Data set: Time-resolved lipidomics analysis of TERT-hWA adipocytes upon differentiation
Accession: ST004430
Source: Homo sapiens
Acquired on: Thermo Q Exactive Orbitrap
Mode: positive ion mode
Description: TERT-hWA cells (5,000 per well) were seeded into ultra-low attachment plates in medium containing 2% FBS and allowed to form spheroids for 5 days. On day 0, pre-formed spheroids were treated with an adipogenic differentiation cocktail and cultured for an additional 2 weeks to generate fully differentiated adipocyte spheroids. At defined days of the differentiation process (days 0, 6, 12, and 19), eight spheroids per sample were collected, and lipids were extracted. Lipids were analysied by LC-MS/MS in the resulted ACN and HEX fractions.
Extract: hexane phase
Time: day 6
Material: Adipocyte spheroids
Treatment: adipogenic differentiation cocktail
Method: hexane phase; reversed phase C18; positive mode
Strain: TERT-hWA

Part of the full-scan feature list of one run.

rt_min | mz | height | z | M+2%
4.97 | 906.5736 | 3.0e4 | - | -
5.02 | 425.3055 | 2.5e5 | - | -
5.02 | 431.3847 | 2.2e5 | - | -
5.02 | 290.8668 | 1.1e5 | - | -
5.02 | 493.3507 | 7.6e4 | - | -
5.02 | 927.5026 | 5.2e4 | 1 | -
5.02 | 502.3899 | 4.5e4 | - | -
5.02 | 392.3370 | 4.2e4 | - | -
5.02 | 385.3509 | 3.7e4 | - | -
5.02 | 488.3743 | 3.7e4 | - | -
5.02 | 700.5578 | 3.0e4 | - | -
5.02 | 911.5279 | 2.8e4 | - | -
5.06 | 615.9573 | 4.7e4 | - | -
5.06 | 294.2642 | 3.5e4 | - | -
5.06 | 527.9056 | 2.9e4 | - | -
5.06 | 286.2015 | 2.6e4 | - | -
5.06 | 557.4456 | 2.6e4 | - | -
5.11 | 355.2271 | 1.1e5 | - | -
5.11 | 637.4688 | 5.4e4 | 2 | -
5.11 | 377.2690 | 5.2e4 | - | -
5.11 | 406.3524 | 3.9e4 | - | -
5.11 | 343.2846 | 3.7e4 | - | -
5.11 | 656.5314 | 3.6e4 | - | -
5.11 | 483.3773 | 3.0e4 | - | -
5.11 | 479.3859 | 2.9e4 | - | -
5.11 | 305.2520 | 2.7e4 | - | -
5.15 | 451.2822 | 2.2e5 | - | -
5.15 | 474.3586 | 1.3e5 | - | -
5.15 | 406.3295 | 1.2e5 | 1 | -
5.15 | 444.3236 | 5.5e4 | - | -
5.15 | 399.2664 | 3.3e4 | - | -
5.15 | 703.5083 | 3.2e4 | - | -
5.15 | 335.2217 | 2.2e4 | - | -
5.20 | 362.3631 | 2.2e5 | 1 | -
5.20 | 339.2875 | 8.5e4 | - | -
5.20 | 593.4426 | 5.8e4 | - | -
5.20 | 357.3003 | 4.8e4 | - | -
5.20 | 681.4954 | 4.4e4 | 2 | -
5.20 | 612.5047 | 4.1e4 | - | -
5.20 | 412.4155 | 3.7e4 | - | -
5.20 | 576.8449 | 2.4e4 | - | -
5.24 | 656.2268 | 1.4e5 | 1 | 37
5.24 | 379.2821 | 4.2e4 | - | -
5.24 | 659.4819 | 4.1e4 | 2 | -
5.24 | 552.3533 | 3.5e4 | - | -
5.29 | 472.3790 | 2.2e5 | 1 | -
5.29 | 332.2068 | 3.1e4 | - | -
5.33 | 568.4788 | 6.2e4 | - | -
5.33 | 615.4559 | 5.8e4 | - | -
5.33 | 274.1650 | 2.7e4 | - | -
5.33 | 322.2954 | 2.6e4 | - | -
5.33 | 253.2164 | 2.5e4 | - | -
5.38 | 310.3106 | 1.8e5 | - | -
5.38 | 329.3527 | 9.1e4 | - | -
5.38 | 340.3940 | 3.9e4 | - | -
5.38 | 462.1469 | 3.2e4 | - | -
5.38 | 295.2267 | 2.9e4 | - | -
5.42 | 413.3043 | 1.6e5 | - | -
5.42 | 328.3211 | 1.2e5 | - | -
5.42 | 571.4293 | 6.7e4 | 2 | -
5.42 | 654.4939 | 5.5e4 | - | -
5.42 | 527.4037 | 4.7e4 | 2 | -
5.42 | 682.5253 | 3.3e4 | - | -
5.42 | 400.3792 | 2.8e4 | - | -
5.42 | 267.1582 | 2.7e4 | - | -
5.42 | 330.2640 | 2.5e4 | - | -
5.46 | 524.4524 | 6.7e4 | - | -
5.46 | 659.4505 | 5.6e4 | - | -
5.46 | 593.9446 | 5.1e4 | - | -
5.51 | 375.3472 | 6.6e4 | - | -
5.51 | 261.2427 | 3.4e4 | - | -
5.56 | 450.3581 | 2.0e5 | 1 | -
5.56 | 480.4260 | 9.5e4 | - | -
5.56 | 478.3532 | 7.8e4 | - | -
5.56 | 261.1486 | 7.6e4 | - | -
5.56 | 481.2559 | 6.9e4 | - | -
5.56 | 507.3689 | 6.3e4 | - | -
5.56 | 362.3266 | 5.3e4 | - | -
5.56 | 393.3769 | 4.9e4 | - | -
5.56 | 344.1049 | 3.5e4 | - | -
5.56 | 420.4052 | 3.3e4 | - | -
5.56 | 294.2278 | 2.7e4 | - | -
5.60 | 871.5612 | 8.1e4 | 1 | -
5.60 | 552.3531 | 5.3e4 | - | -
5.60 | 391.2505 | 5.2e4 | - | -
5.60 | 549.9186 | 4.9e4 | - | -
5.60 | 502.4106 | 3.8e4 | - | -
5.60 | 318.2278 | 3.3e4 | - | -
5.65 | 331.2261 | 9.1e4 | - | -
5.65 | 505.3905 | 4.6e4 | - | -
5.65 | 702.5365 | 3.5e4 | - | -
5.69 | 358.2509 | 2.6e5 | - | -
5.69 | 420.3686 | 1.1e5 | - | -
5.69 | 436.3998 | 1.0e5 | - | -
5.69 | 393.3185 | 6.2e4 | - | -
5.69 | 298.3107 | 5.3e4 | - | -
5.69 | 295.2119 | 3.8e4 | - | -
5.69 | 360.8507 | 3.7e4 | - | -
5.69 | 262.2532 | 3.5e4 | - | -
5.69 | 300.2780 | 3.3e4 | - | -
